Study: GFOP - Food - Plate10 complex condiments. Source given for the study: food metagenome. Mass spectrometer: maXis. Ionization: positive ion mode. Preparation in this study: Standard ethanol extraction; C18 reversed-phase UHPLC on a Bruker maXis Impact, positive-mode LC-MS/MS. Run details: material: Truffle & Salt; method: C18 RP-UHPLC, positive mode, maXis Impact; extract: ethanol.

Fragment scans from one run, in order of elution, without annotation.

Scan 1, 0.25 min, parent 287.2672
mass/charge | height
:--- | :---
80.9472 | 5
104.1093 | 8
112.8956 | 12
118.0883 | 6
140.9046 | 5
144.0734 | 5
144.1028 | 100
145.1051 | 16
146.0938 | 14
184.0631 | 8

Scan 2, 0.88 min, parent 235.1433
mass/charge | height
:--- | :---
120.0824 | 6
147.0934 | 7
149.1065 | 11
151.1224 | 17
160.0970 | 7
161.1030 | 6
175.0910 | 6
175.1258 | 9
177.1039 | 6
179.1216 | 5
189.1414 | 15
191.1577 | 5
216.1620 | 6
233.1299 | 19
235.1443 | 100

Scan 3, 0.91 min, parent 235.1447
mass/charge | height
:--- | :---
120.0816 | 16
146.0804 | 6
147.0931 | 8
148.1115 | 6
149.1087 | 7
150.1152 | 6
151.1227 | 37
160.0815 | 5
160.0991 | 7
162.0895 | 6
173.0736 | 6
175.1264 | 8
177.1043 | 7
189.1422 | 7
190.1515 | 7
216.1596 | 6
235.1441 | 100

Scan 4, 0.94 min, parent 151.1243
mass/charge | height
:--- | :---
95.0576 | 5
109.0782 | 18
110.0852 | 17
116.9873 | 7
120.0612 | 6
136.1016 | 8
151.1235 | 100

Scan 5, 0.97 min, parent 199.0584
mass/charge | height
:--- | :---
80.0492 | 2
96.0796 | 3
98.9755 | 4
109.0767 | 3
116.9876 | 3
122.0838 | 9
123.0915 | 6
124.0996 | 3
135.0935 | 26
136.0998 | 43
137.0688 | 2
137.1079 | 100
138.1112 | 6
149.1060 | 22
150.1184 | 6
151.1223 | 6
154.1225 | 2
156.0809 | 2
161.1061 | 6
162.1150 | 2
179.1194 | 13
197.1289 | 7

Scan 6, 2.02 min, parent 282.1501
mass/charge | height
:--- | :---
135.0925 | 4
145.0756 | 7
163.0879 | 9
164.0955 | 4
205.0992 | 4
221.1277 | 6
222.1276 | 100
223.1315 | 17
282.1497 | 90

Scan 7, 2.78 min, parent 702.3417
mass/charge | height
:--- | :---
86.0628 | 5
128.0704 | 13
131.0843 | 11
145.0984 | 6
173.0918 | 13
188.1024 | 10
215.1071 | 8
218.0802 | 10
230.1138 | 11
272.1312 | 7
301.1543 | 10
303.1705 | 9
345.1772 | 14
358.1754 | 18
400.1840 | 7
402.2021 | 12
473.2324 | 7
530.2559 | 25
644.0078 | 6
660.3298 | 9
684.3314 | 10
702.3428 | 100

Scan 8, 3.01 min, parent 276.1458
mass/charge | height
:--- | :---
81.0454 | 2
92.0500 | 24
95.0609 | 5
99.0462 | 3
108.0448 | 61
110.0608 | 8
120.0545 | 3
122.0721 | 7
124.0877 | 100
125.0733 | 5
125.0887 | 6
156.0127 | 48
156.0823 | 3
157.0148 | 3
159.0945 | 2
184.0754 | 3
186.0338 | 23
204.0446 | 52
205.0457 | 4
213.0888 | 3
213.1158 | 19
214.1176 | 2

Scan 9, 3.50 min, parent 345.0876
mass/charge | height
:--- | :---
65.0074 | 6
121.0324 | 100
122.0343 | 5
123.0438 | 4
128.1077 | 13
150.0942 | 4
175.0878 | 6
195.1127 | 7
233.0680 | 5
252.0538 | 5
287.1733 | 4
343.1046 | 5
343.1648 | 31

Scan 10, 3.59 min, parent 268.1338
mass/charge | height
:--- | :---
134.0619 | 1
147.0937 | 2
165.1035 | 1
181.0894 | 1
195.1060 | 1
196.1142 | 1
207.1090 | 1
208.1100 | 1
222.1289 | 28
223.1339 | 11
238.0518 | 2
268.1343 | 100

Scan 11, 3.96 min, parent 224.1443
mass/charge | height
:--- | :---
120.0807 | 5
148.0215 | 6
163.1276 | 8
165.0247 | 21
178.0347 | 6
179.0358 | 6
181.0934 | 10
208.1124 | 7
224.1443 | 100

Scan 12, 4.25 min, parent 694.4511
mass/charge | height
:--- | :---
84.0824 | 4
143.1187 | 5
144.1222 | 1
171.1143 | 18
183.1505 | 18
184.1548 | 1
211.1458 | 27
212.1493 | 3
225.1226 | 2
282.1823 | 100
283.1848 | 16
284.1934 | 1
314.2084 | 7
315.2112 | 2
353.2601 | 4
381.2511 | 61
382.2517 | 14
383.2535 | 2
524.3436 | 1

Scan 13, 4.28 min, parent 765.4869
mass/charge | height
:--- | :---
84.0828 | 3
143.1183 | 3
171.1135 | 15
172.1164 | 2
175.1091 | 1
183.1503 | 14
184.1539 | 1
211.1454 | 29
212.1484 | 4
282.1821 | 87
283.1853 | 14
284.1873 | 2
296.1992 | 4
353.2569 | 4
381.2503 | 100
382.2530 | 24
383.2563 | 3
385.2461 | 17
386.2466 | 4
595.3846 | 2
676.4385 | 4
677.4438 | 2

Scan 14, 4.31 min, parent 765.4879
mass/charge | height
:--- | :---
84.0681 | 1
84.0827 | 2
143.1182 | 4
171.1128 | 14
175.1098 | 2
183.1492 | 12
184.1555 | 2
211.1438 | 34
212.1474 | 4
282.1828 | 93
283.1871 | 17
296.1992 | 5
353.2547 | 2
354.2597 | 1
381.2509 | 100
382.2534 | 21
383.2577 | 3
385.2463 | 15
386.2522 | 3
595.3815 | 1
676.4465 | 4
677.4341 | 1

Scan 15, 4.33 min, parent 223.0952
mass/charge | height
:--- | :---
109.0761 | 5
110.0869 | 3
149.1089 | 3
150.1232 | 3
151.1238 | 88
152.1273 | 7
221.2020 | 100

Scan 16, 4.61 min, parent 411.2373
mass/charge | height
:--- | :---
173.0435 | 4
279.1926 | 22
280.1972 | 3
409.2091 | 4
409.2758 | 3
409.3093 | 3
411.2362 | 100

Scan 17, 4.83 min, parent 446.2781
mass/charge | height
:--- | :---
136.0604 | 9
158.0825 | 4
160.1006 | 6
175.1179 | 3
443.3249 | 11
444.2741 | 5
446.2762 | 100

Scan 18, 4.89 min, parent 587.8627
mass/charge | height
:--- | :---
84.0826 | 10
143.1205 | 16
157.0938 | 9
171.1158 | 25
183.1503 | 49
211.1449 | 49
212.1523 | 10
216.1278 | 8
242.1521 | 15
282.1816 | 100
283.1828 | 19
296.1975 | 26
297.2010 | 7
367.2372 | 28
381.2502 | 28
410.2244 | 22
424.2947 | 13
452.2853 | 54
537.3397 | 29
538.3416 | 13
558.0156 | 10
585.2697 | 8

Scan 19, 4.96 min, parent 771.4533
mass/charge | height
:--- | :---
84.0820 | 8
143.1187 | 5
153.0206 | 8
171.1148 | 22
183.1514 | 22
211.1459 | 27
212.1482 | 7
240.1344 | 12
282.1825 | 100
283.1862 | 19
296.1947 | 8
325.1877 | 17
381.2507 | 59
382.2551 | 15
394.2077 | 5
450.2734 | 20
451.2784 | 9
535.3262 | 38
536.3326 | 7
564.3140 | 8
689.3983 | 8
690.4041 | 8

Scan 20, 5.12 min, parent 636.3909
mass/charge | height
:--- | :---
84.0809 | 9
143.1189 | 15
171.1137 | 31
183.1503 | 31
184.1542 | 5
211.1462 | 47
212.1500 | 5
240.1384 | 12
254.1509 | 6
282.1825 | 100
283.1859 | 22
296.1986 | 18
339.2058 | 11
381.2510 | 36
382.2527 | 7
408.2234 | 7
450.2743 | 72
451.2749 | 20
493.2750 | 8
549.3396 | 47
550.3408 | 11
620.3824 | 4

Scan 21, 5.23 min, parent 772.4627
mass/charge | height
:--- | :---
143.1178 | 6
171.1141 | 18
183.1500 | 21
211.1452 | 33
240.1347 | 5
282.1820 | 100
283.1858 | 16
296.1980 | 7
325.1867 | 13
367.2358 | 7
381.2505 | 80
382.2531 | 20
396.2234 | 7
410.2408 | 8
452.2865 | 23
453.2890 | 7
481.2756 | 7
537.3391 | 29
538.3430 | 10
566.3301 | 6
627.3434 | 6
691.4141 | 6

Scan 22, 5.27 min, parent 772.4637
mass/charge | height
:--- | :---
153.0189 | 10
171.1129 | 10
183.1488 | 13
184.1487 | 5
211.1435 | 22
282.1831 | 100
283.1853 | 9
325.1883 | 5
369.1936 | 8
381.2530 | 57
382.2523 | 12
383.2536 | 6
389.2239 | 8
396.2247 | 6
452.2902 | 18
481.2802 | 8
537.3391 | 15
538.3533 | 9
566.3342 | 9
627.3557 | 6

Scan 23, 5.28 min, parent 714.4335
mass/charge | height
:--- | :---
84.0822 | 8
143.1191 | 7
171.1136 | 23
183.1501 | 24
211.1450 | 31
212.1469 | 5
254.1527 | 4
282.1822 | 100
283.1866 | 19
296.1985 | 7
380.1949 | 6
381.2501 | 54
382.2547 | 14
410.2412 | 5
450.2727 | 32
451.2747 | 8
479.2650 | 9
549.3422 | 25
550.3407 | 4
564.3126 | 7
620.3743 | 5
703.4103 | 6

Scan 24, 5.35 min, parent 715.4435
mass/charge | height
:--- | :---
84.0799 | 5
143.1204 | 7
171.1131 | 24
172.1152 | 6
183.1507 | 22
211.1454 | 31
240.1363 | 9
282.1821 | 100
283.1848 | 17
296.1985 | 6
325.1884 | 9
367.2346 | 10
381.2502 | 58
382.2538 | 14
396.2286 | 5
424.2924 | 9
452.2884 | 30
481.2764 | 6
537.3412 | 43
538.3436 | 10
566.3288 | 6
691.4140 | 7

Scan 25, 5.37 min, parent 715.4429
mass/charge | height
:--- | :---
84.0814 | 8
143.1186 | 10
171.1141 | 30
183.1502 | 39
211.1454 | 46
240.1340 | 10
282.1819 | 100
283.1833 | 21
296.1980 | 16
325.1896 | 12
367.2365 | 22
381.2507 | 73
382.2535 | 19
410.2442 | 6
424.2883 | 7
452.2885 | 40
453.2882 | 12
481.2748 | 9
537.3416 | 40
538.3447 | 16
566.3313 | 7
691.4138 | 7

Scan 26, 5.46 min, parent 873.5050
mass/charge | height
:--- | :---
202.1083 | 27
211.1456 | 11
220.1186 | 79
282.1862 | 15
287.1647 | 11
296.1959 | 11
297.1457 | 41
315.1567 | 38
333.1662 | 55
381.2505 | 21
408.2152 | 33
450.2701 | 24
507.2820 | 42
525.2877 | 18
543.3034 | 100
544.3067 | 25
549.3411 | 30
550.3395 | 12
703.4173 | 23
704.4146 | 13
788.4690 | 31
789.4737 | 17

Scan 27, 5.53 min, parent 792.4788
mass/charge | height
:--- | :---
84.0822 | 5
143.1186 | 6
171.1138 | 18
183.1506 | 18
211.1451 | 29
212.1472 | 4
282.1825 | 100
283.1860 | 16
353.2545 | 4
381.2511 | 78
382.2538 | 20
450.2730 | 15
493.2764 | 7
549.3401 | 24
550.3431 | 8
578.3289 | 6
620.3766 | 4
677.3989 | 4
703.4127 | 14
704.4147 | 5
788.4641 | 20
789.4698 | 10

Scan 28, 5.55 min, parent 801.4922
mass/charge | height
:--- | :---
84.0821 | 5
143.1190 | 6
171.1138 | 20
183.1502 | 18
211.1455 | 31
212.1495 | 5
282.1823 | 100
283.1851 | 14
296.1971 | 3
353.2551 | 4
381.2508 | 89
382.2547 | 20
450.2731 | 12
493.2783 | 5
549.3407 | 19
550.3416 | 5
578.3297 | 4
677.3932 | 3
703.4132 | 12
704.4149 | 4
788.4657 | 14
789.4683 | 6

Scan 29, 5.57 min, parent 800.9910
mass/charge | height
:--- | :---
84.0814 | 6
143.1187 | 7
171.1143 | 23
183.1506 | 20
211.1459 | 32
212.1500 | 4
282.1820 | 100
283.1856 | 15
353.2301 | 5
353.2520 | 4
381.2508 | 94
382.2527 | 23
383.2546 | 5
450.2695 | 11
493.2809 | 6
549.3411 | 17
550.3405 | 4
578.3320 | 4
703.4133 | 10
704.4202 | 6
788.4671 | 15
789.4705 | 7

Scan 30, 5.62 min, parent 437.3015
mass/charge | height
:--- | :---
156.0789 | 1
231.1850 | 1
263.1778 | 1
291.2041 | 1
323.1928 | 3
353.2609 | 1
355.2795 | 1
359.2711 | 2
371.2667 | 3
373.2865 | 2
383.2712 | 3
401.2796 | 15
402.2810 | 4
417.2794 | 2
419.2927 | 100
420.2946 | 32
421.2993 | 5
422.3112 | 1
434.3387 | 2
435.2692 | 2
435.3255 | 3
437.3027 | 20

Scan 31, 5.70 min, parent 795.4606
mass/charge | height
:--- | :---
84.0823 | 9
171.1145 | 3
175.1097 | 4
183.1510 | 10
211.1454 | 12
282.1801 | 17
283.1861 | 3
296.1966 | 13
312.1569 | 100
313.1585 | 15
381.2509 | 16
382.2569 | 4
383.2302 | 5
385.2460 | 20
386.2478 | 5
411.2255 | 57
412.2279 | 16
413.2335 | 2
450.2719 | 3
549.3401 | 7
706.4130 | 4
790.4828 | 2

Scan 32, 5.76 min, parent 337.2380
mass/charge | height
:--- | :---
109.0758 | 11
149.1088 | 11
193.1723 | 9
317.2617 | 32
318.2638 | 10
319.2757 | 53
320.2789 | 20
335.2199 | 12
335.2715 | 100

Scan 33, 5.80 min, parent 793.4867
mass/charge | height
:--- | :---
84.0817 | 6
143.1189 | 5
171.1138 | 20
183.1506 | 18
211.1454 | 30
212.1474 | 5
282.1819 | 100
283.1855 | 17
381.2504 | 81
382.2532 | 20
410.2410 | 5
450.2725 | 21
451.2752 | 7
495.2939 | 5
549.3397 | 30
550.3431 | 9
580.3445 | 5
620.3774 | 12
705.4294 | 13
706.4327 | 5
790.4798 | 17
791.4852 | 8

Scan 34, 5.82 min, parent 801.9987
mass/charge | height
:--- | :---
84.0819 | 4
143.1191 | 5
171.1134 | 18
183.1503 | 18
211.1451 | 33
212.1475 | 4
282.1819 | 100
283.1850 | 15
353.2558 | 3
381.2504 | 94
382.2531 | 25
383.2528 | 4
450.2727 | 12
451.2785 | 3
495.2905 | 4
549.3412 | 22
550.3419 | 6
580.3427 | 4
620.3749 | 7
705.4294 | 10
790.4818 | 14
791.4827 | 6

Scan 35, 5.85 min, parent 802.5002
mass/charge | height
:--- | :---
84.0819 | 7
143.1200 | 6
171.1133 | 23
183.1507 | 16
211.1439 | 30
212.1481 | 7
282.1818 | 98
283.1839 | 18
353.2541 | 4
381.2502 | 100
382.2547 | 16
383.2661 | 5
410.2345 | 4
450.2739 | 13
451.2783 | 4
549.3416 | 24
550.3435 | 5
580.3442 | 4
620.3777 | 9
705.4282 | 7
790.4791 | 13
791.4780 | 5

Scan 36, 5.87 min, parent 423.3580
mass/charge | height
:--- | :---
123.0923 | 3
138.1268 | 3
179.1544 | 10
292.2244 | 3
307.2401 | 11
308.2402 | 3
310.2383 | 3
317.2596 | 2
404.2837 | 3
405.3505 | 67
406.3002 | 2
406.3521 | 25
407.3471 | 3
421.3126 | 4
421.3420 | 4
423.3604 | 100

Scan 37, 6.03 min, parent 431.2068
mass/charge | height
:--- | :---
105.0710 | 3
133.0657 | 100
134.0690 | 12
136.0629 | 7
137.0465 | 8
151.0777 | 7
279.1322 | 2
297.1439 | 4
410.2647 | 2
429.3132 | 12

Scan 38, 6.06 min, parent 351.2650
mass/charge | height
:--- | :---
79.0560 | 6
163.1163 | 6
191.1574 | 5
205.1751 | 10
237.1609 | 7
287.2551 | 7
315.2456 | 18
331.2444 | 5
333.2536 | 100
334.2607 | 24

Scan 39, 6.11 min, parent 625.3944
mass/charge | height
:--- | :---
289.9442 | 1
331.9538 | 1
393.9704 | 3
409.3076 | 1
413.9799 | 2
415.9720 | 1
427.3210 | 1
455.9866 | 2
475.9922 | 3
477.9913 | 4
540.0053 | 11
541.0092 | 2
558.0164 | 4
622.0279 | 100
623.0305 | 24

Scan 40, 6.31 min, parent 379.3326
mass/charge | height
:--- | :---
136.1006 | 4
137.1065 | 3
149.1069 | 2
151.1247 | 2
152.1328 | 2
161.1060 | 2
163.1210 | 2
233.2046 | 2
247.1850 | 2
250.1693 | 2
252.1853 | 2
263.1766 | 2
265.1937 | 5
343.2775 | 5
344.2774 | 2
359.3091 | 7
361.2865 | 55
361.3203 | 15
362.2907 | 13
363.2968 | 1
377.3181 | 42
379.3327 | 100

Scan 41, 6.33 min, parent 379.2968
mass/charge | height
:--- | :---
81.0722 | 6
123.1189 | 5
213.0365 | 8
233.2035 | 7
265.1968 | 8
319.1977 | 8
343.2711 | 9
359.3072 | 7
361.2861 | 80
361.3210 | 31
362.2891 | 19
377.2389 | 9
377.3192 | 100

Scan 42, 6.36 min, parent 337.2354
mass/charge | height
:--- | :---
335.2204 | 36
337.2370 | 100

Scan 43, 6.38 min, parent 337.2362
mass/charge | height
:--- | :---
107.0854 | 4
176.1439 | 11
296.2592 | 6
319.2249 | 4
335.2226 | 13
337.2363 | 100

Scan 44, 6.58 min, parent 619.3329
mass/charge | height
:--- | :---
134.0975 | 9
258.1500 | 100
259.1530 | 19
265.0098 | 6
283.0207 | 14
291.1573 | 3
331.9546 | 4
337.2749 | 13
338.2770 | 5
351.9604 | 3
393.9718 | 8
413.9789 | 5
415.9757 | 5
439.2232 | 12
440.2243 | 3
445.2355 | 3
455.9881 | 7
457.2355 | 6
475.9933 | 7
477.9894 | 14
540.0067 | 39
558.0189 | 13

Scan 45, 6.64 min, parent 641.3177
mass/charge | height
:--- | :---
122.0604 | 8
140.0704 | 11
152.0714 | 13
170.0817 | 7
188.0924 | 38
206.1038 | 17
220.0395 | 7
289.0068 | 12
294.0724 | 8
313.2740 | 12
333.2059 | 32
334.2125 | 5
335.2195 | 5
337.2750 | 100
338.2808 | 21
461.2045 | 7
538.2944 | 19
556.3019 | 35
557.3101 | 12
586.3123 | 6
587.3237 | 5
641.3151 | 78

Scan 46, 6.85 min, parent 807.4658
mass/charge | height
:--- | :---
84.0814 | 7
296.1973 | 5
312.1567 | 100
313.1600 | 19
314.1606 | 3
339.2048 | 3
383.2299 | 5
411.2251 | 55
412.2281 | 14
424.2581 | 5
450.2705 | 10
451.2739 | 3
493.2769 | 6
523.3226 | 4
549.3401 | 14
550.3422 | 5
578.3278 | 6
677.4007 | 6
703.4130 | 10
704.4144 | 5
788.4646 | 13
789.4726 | 5

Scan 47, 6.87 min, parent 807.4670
mass/charge | height
:--- | :---
84.0818 | 8
154.0868 | 5
296.1984 | 6
312.1565 | 100
313.1602 | 20
325.1889 | 3
350.2090 | 9
411.2245 | 48
412.2286 | 13
424.2579 | 4
450.2716 | 10
451.2769 | 4
493.2780 | 8
549.3400 | 14
550.3423 | 6
578.3311 | 7
675.4930 | 4
677.3963 | 4
703.4138 | 11
704.4169 | 4
788.4650 | 13
789.4714 | 8

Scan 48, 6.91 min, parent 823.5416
mass/charge | height
:--- | :---
126.0916 | 8
154.0872 | 39
155.0896 | 6
239.1395 | 18
310.2144 | 9
312.1578 | 7
350.2081 | 100
351.2131 | 23
379.2477 | 6
449.2767 | 14
548.3447 | 15
549.3461 | 4
578.4417 | 6
661.4317 | 6
689.5078 | 72
690.5118 | 36
691.5127 | 10
719.4445 | 9
820.5181 | 28
821.0176 | 26
821.5205 | 13
822.0203 | 6

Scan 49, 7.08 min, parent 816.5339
mass/charge | height
:--- | :---
84.0814 | 8
126.0912 | 9
140.0714 | 5
154.0870 | 48
155.0905 | 4
211.1452 | 5
239.1401 | 20
296.1979 | 15
350.2086 | 100
351.2114 | 23
409.2810 | 3
449.2763 | 9
534.3289 | 8
535.3311 | 3
620.3767 | 5
675.4899 | 4
689.5062 | 48
690.5084 | 20
691.5139 | 5
697.4686 | 3
697.9703 | 4
705.4280 | 6

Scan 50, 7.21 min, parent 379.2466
mass/charge | height
:--- | :---
121.1027 | 5
157.1010 | 8
183.1164 | 5
213.1670 | 4
279.2345 | 5
319.2242 | 52
320.2302 | 12
377.2267 | 7
377.3204 | 6
379.2469 | 100

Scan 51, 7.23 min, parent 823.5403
mass/charge | height
:--- | :---
84.0817 | 6
126.0922 | 8
140.0715 | 4
154.0873 | 39
155.0902 | 4
183.1497 | 3
211.1452 | 5
239.1399 | 17
310.2135 | 14
312.1558 | 5
350.2083 | 100
351.2116 | 22
449.2760 | 11
548.3449 | 10
549.3479 | 3
661.4284 | 3
689.5069 | 40
690.5106 | 17
691.5125 | 5
704.4753 | 4
704.9747 | 4
719.4437 | 5

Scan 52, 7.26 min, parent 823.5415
mass/charge | height
:--- | :---
84.0817 | 8
126.0924 | 9
140.0717 | 4
154.0874 | 40
155.0897 | 4
183.1495 | 4
211.1451 | 6
239.1396 | 19
310.2140 | 15
312.1566 | 14
350.2084 | 100
351.2114 | 24
411.2250 | 5
449.2762 | 10
548.3442 | 10
549.3472 | 4
689.5065 | 37
690.5096 | 16
691.5120 | 4
704.4723 | 4
704.9765 | 3
719.4438 | 5

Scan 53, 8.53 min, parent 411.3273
mass/charge | height
:--- | :---
69.0721 | 40
93.0718 | 54
119.0861 | 48
133.1010 | 45
139.0736 | 47
143.0867 | 41
145.1019 | 65
147.1176 | 46
155.0859 | 45
157.1015 | 79
159.1180 | 72
171.1177 | 60
173.1336 | 42
185.1333 | 74
199.1499 | 57
211.1498 | 53
213.1641 | 62
241.1969 | 68
269.1917 | 100
283.2420 | 57
393.3148 | 68
411.3244 | 63

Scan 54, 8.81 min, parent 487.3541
mass/charge | height
:--- | :---
105.0722 | 3
147.0931 | 17
161.1100 | 4
202.1095 | 7
207.1137 | 100
208.1196 | 8
225.1251 | 20
227.1422 | 3
485.3385 | 9
487.3500 | 6

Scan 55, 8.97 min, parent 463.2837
mass/charge | height
:--- | :---
355.2238 | 35
356.2278 | 11
463.2839 | 100

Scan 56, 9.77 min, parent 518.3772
mass/charge | height
:--- | :---
305.1310 | 14
306.1353 | 7
361.1385 | 4
361.1943 | 100
362.1994 | 23
417.2592 | 54
418.2592 | 12
473.3152 | 23
474.3216 | 8

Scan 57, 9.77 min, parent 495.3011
mass/charge | height
:--- | :---
207.0245 | 7
495.3005 | 100

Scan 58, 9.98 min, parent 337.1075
mass/charge | height
:--- | :---
88.0752 | 100

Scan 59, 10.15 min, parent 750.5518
mass/charge | height
:--- | :---
184.0741 | 3
606.5543 | 3
750.5494 | 100

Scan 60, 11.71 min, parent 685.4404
mass/charge | height
:--- | :---
685.4349 | 100

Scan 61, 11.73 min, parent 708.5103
mass/charge | height
:--- | :---
439.2056 | 11
440.2065 | 4
495.2648 | 56
496.2713 | 24
497.2747 | 5
551.3305 | 57
552.3320 | 28
553.3389 | 4
607.3930 | 100
608.3928 | 37
609.4014 | 9
663.4538 | 72
664.4579 | 39
665.4568 | 8

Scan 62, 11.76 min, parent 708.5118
mass/charge | height
:--- | :---
363.1750 | 1
383.1545 | 1
439.2044 | 11
440.2121 | 3
495.1376 | 1
495.2681 | 66
496.2703 | 18
497.2734 | 4
551.3292 | 80
552.2330 | 1
552.3324 | 32
553.3356 | 5
607.2609 | 1
607.3923 | 100
608.3965 | 44
609.3991 | 8
663.3506 | 2
663.4556 | 82
664.3507 | 1
664.4583 | 43
665.4599 | 9

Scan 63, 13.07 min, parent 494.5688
mass/charge | height
:--- | :---
318.7944 | 3
336.8035 | 4
354.8170 | 3
426.8041 | 3
494.5679 | 100
